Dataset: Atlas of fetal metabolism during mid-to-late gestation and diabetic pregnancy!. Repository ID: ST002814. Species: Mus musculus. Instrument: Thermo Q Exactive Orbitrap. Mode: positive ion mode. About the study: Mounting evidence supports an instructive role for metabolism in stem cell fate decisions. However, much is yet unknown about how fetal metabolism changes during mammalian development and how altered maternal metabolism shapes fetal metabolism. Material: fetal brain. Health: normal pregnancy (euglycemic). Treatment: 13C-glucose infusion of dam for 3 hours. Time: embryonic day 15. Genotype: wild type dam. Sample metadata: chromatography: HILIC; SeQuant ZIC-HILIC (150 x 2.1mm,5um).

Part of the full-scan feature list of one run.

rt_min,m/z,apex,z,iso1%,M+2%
8.48,195.016,5.2e4,-,-,-
8.48,422.034,5.1e4,-,-,-
8.48,367.112,3.7e4,-,-,-
8.48,342.068,3.2e4,-,-,-
8.48,405.008,2.9e4,-,-,-
8.48,347.166,2.6e4,-,-,-
8.48,706.534,2.1e4,-,-,-
8.53,615.152,1.2e5,1,24,-
8.53,564.096,1.2e5,-,-,-
8.53,519.177,5.9e4,-,-,-
8.53,255.063,5.5e4,-,-,-
8.53,850.105,5.1e4,-,-,-
8.53,138.055,4.7e4,-,-,-
8.53,283.281,3.4e4,-,-,-
8.53,248.075,2.9e4,-,-,-
8.53,614.107,2.9e4,-,-,-
8.53,168.065,2.3e4,-,-,-
8.53,143.081,2.3e4,-,-,-
8.53,115.069,2.0e4,-,-,-
8.53,171.005,2.0e4,-,-,-
8.53,365.205,1.8e4,-,-,-
8.53,343.122,1.6e4,-,-,-
8.59,212.061,1.3e5,-,-,-
8.59,146.027,1.1e5,-,-,-
8.59,491.031,9.4e4,-,-,-
8.59,180.086,8.1e4,-,-,-
8.59,235.091,6.4e4,-,-,-
8.59,780.088,5.5e4,-,-,-
8.59,375.043,5.3e4,-,-,-
8.59,450.017,5.1e4,-,-,-
8.59,639.122,4.8e4,-,-,-
8.59,257.041,3.2e4,-,-,-
8.59,422.223,2.9e4,-,-,-
8.59,239.031,2.9e4,-,-,-
8.59,413.027,2.4e4,-,-,-
8.59,146.081,2.4e4,-,-,-
8.64,749.105,1.5e5,1,28,-
8.64,142.007,1.1e5,-,-,-
8.64,262.102,1.0e5,1,23,-
8.64,184.102,9.6e4,-,-,-
